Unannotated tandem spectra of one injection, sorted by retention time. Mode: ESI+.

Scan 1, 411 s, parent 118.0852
118.0864  1000; 115.8396  45; 100.0167  296; 81.9986  190

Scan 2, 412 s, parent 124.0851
124.0852  1000; 100.0385  507; 99.0211  427

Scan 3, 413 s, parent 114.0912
114.0898  1000; 110.4773  78; 94.0470  228

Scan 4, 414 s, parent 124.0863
124.0894  1000; 100.0346  450; 95.8796  180; 91.0296  694

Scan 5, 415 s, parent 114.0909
114.0923  1000; 111.9889  21

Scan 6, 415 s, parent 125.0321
125.0349  1000; 123.0892  344; 112.0331  401; 105.0363  274; 90.0177  376; 88.9534  299; 83.0460  306

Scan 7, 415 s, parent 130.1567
130.1557  1000; 117.5188  461; 116.1886  273; 108.5096  504

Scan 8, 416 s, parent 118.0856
118.0833  1000; 114.9598  121; 91.0523  118

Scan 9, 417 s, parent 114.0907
114.0913  1000; 101.5052  256

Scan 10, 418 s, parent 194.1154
194.1174  1000; 191.1034  294; 177.9759  390; 154.9677  75; 152.9795  301; 151.1044  459; 136.0787  343; 135.0394  438; 134.8894  473; 119.0408  343; 97.9755  390; 90.9821  343; 85.0634  678; 81.9626  322

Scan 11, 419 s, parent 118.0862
118.0870  1000; 100.3728  58

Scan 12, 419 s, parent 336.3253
336.3283  1000; 320.2776  682; 314.2124  670; 302.2802  565; 301.2854  635; 256.0749  753; 246.2273  565; 223.1535  659; 212.2116  612; 191.1776  624; 177.1071  694; 155.1483  670; 149.0223  729; 135.0787  600; 109.1059  776; 83.0840  776; 81.0688  600; 80.9614  953

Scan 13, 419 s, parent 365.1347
365.1350  1000; 349.2999  286; 345.2620  360; 333.2419  366; 326.0237  292; 317.2785  267; 294.9975  348; 275.1542  391; 270.9562  397; 247.1484  286; 239.1113  273; 201.0116  236; 195.0977  323; 185.0352  391; 184.9135  503; 183.9928  261; 140.0752  466; 115.0664  323

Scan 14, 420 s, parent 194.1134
194.1155  1000; 188.0051  302; 169.8211  302; 149.0635  504; 136.1064  542; 136.0739  388; 135.0470  442; 133.0692  395; 125.0665  426; 115.9936  419; 110.0598  488

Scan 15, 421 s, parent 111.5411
110.0160  1000; 99.0132  881

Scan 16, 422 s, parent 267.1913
267.1911  1000; 260.1372  186; 249.1714  333; 235.1586  365; 233.0789  365; 231.1588  173; 225.2520  186; 215.0678  103; 207.1283  397; 203.1297  372; 191.1089  295; 180.1038  417; 167.0838  410; 157.0060  378; 155.1879  250; 112.9883  340; 97.0979  461; 85.1129  378

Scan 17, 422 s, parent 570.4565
568.3363  591; 539.4808  473; 527.9858  500; 493.0952  536; 378.8067  527; 378.2188  582; 371.2221  582; 356.2296  427; 326.8427  409; 302.2354  591; 250.9569  455; 241.0302  536; 237.0624  509; 234.9491  527; 234.0055  491; 209.0784  455; 183.0638  436; 133.0853  1000

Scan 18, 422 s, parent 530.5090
519.0392  912; 509.9312  853; 472.0307  809; 471.2251  1000; 423.8045  691; 388.2550  735; 362.2656  456; 349.1997  574; 347.0262  603; 331.2129  500; 327.2010  868; 289.1306  794; 287.0959  662; 271.9552  574; 232.0997  824; 217.1484  603; 159.0025  750; 155.8647  735

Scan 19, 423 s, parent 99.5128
97.8614  203; 97.0333  1000; 88.0053  760

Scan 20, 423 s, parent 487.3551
487.3570  1000; 485.2954  167; 465.6904  210; 454.2010  187; 446.8551  134; 442.2029  148; 429.7675  131; 386.0100  184; 371.1657  138; 349.2592  151; 337.2093  177; 326.8966  220; 322.1339  184; 288.8839  216; 275.9264  144; 217.1660  193; 134.0986  171; 133.1014  243

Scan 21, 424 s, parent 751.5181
751.5251  1000; 749.9429  249; 734.5782  244; 732.6023  320; 572.8610  223; 551.9260  223; 528.8632  284; 491.4281  315; 467.0255  228; 337.1727  294; 337.0924  249; 331.0032  304; 317.8453  294; 316.9139  228; 314.9141  259; 280.9251  279; 212.0813  284; 175.0838  396

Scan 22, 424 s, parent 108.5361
107.0196  457; 98.5097  1000; 98.0188  543; 97.5128  246; 87.0031  457

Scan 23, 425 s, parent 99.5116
99.5123  813; 97.9873  626; 90.5219  1000

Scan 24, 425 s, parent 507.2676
507.2697  1000; 456.1519  243; 449.1861  208; 444.5091  212; 432.9175  274; 431.9419  270; 431.8717  212; 422.2263  257; 380.9725  283; 366.2530  208; 352.8869  230; 351.1601  217; 265.1533  239; 264.9655  212; 232.1269  208; 227.8461  221; 227.1325  230; 225.0819  274

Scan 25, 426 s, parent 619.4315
619.4359  1000; 616.5656  90; 587.5217  88; 582.1183  90; 581.1738  103; 576.4057  92; 530.3220  92; 499.1741  103; 454.5014  88; 361.1499  97; 355.2881  102; 338.1221  88; 337.1067  105; 314.9173  86; 291.2094  93; 272.9425  102; 236.9826  92; 144.0269  112

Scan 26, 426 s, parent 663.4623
663.4655  1000; 638.1893  145; 633.1122  116; 624.1956  183; 590.3680  154; 495.2733  145; 461.2648  151; 460.2023  110; 385.9353  142; 365.1389  113; 338.0782  119; 326.2352  145; 301.1888  107; 267.1637  154; 246.9326  125; 245.8935  177; 238.9390  162; 80.9488  171

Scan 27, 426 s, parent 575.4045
575.4100  1000; 573.4338  137; 562.0307  140; 554.0289  126; 540.5242  142; 531.5037  177; 523.7231  142; 480.1848  121; 434.1547  169; 365.1237  132; 350.4225  129; 320.9180  172; 315.9977  142; 276.2961  132; 245.1802  148; 216.9842  169; 170.0931  129; 150.9650  134

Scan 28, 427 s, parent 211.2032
211.2045  405; 193.1943  397; 189.1021  437; 175.1886  492; 165.1259  357; 149.0580  571; 143.1430  286; 109.1044  524; 98.0205  119; 97.1055  405; 95.0868  1000

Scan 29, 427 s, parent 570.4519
570.4443  718; 568.4579  1000; 553.4286  424; 528.4915  190; 528.0255  172; 457.1320  150; 404.4716  147; 395.3602  147; 371.2182  274; 369.3478  237; 368.3499  514; 366.2787  155; 319.2494  152; 312.2830  155; 311.2883  194; 187.9829  142; 133.0840  287; 123.1153  259

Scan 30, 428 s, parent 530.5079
527.3314  898; 512.3837  780; 511.4123  576; 471.1617  576; 429.1936  983; 428.2305  831; 427.9631  627; 401.1760  712; 383.2097  678; 359.1649  746; 327.1926  932; 305.2383  983; 303.1822  1000; 285.1717  746; 280.9010  949; 273.0308  644; 249.0107  712; 198.0627  695

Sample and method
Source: Homo sapiens
Instrument: maXis
Method: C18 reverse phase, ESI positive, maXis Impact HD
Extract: ethanol-water (1:1)
Material: skin swab, pinky finger
Dataset: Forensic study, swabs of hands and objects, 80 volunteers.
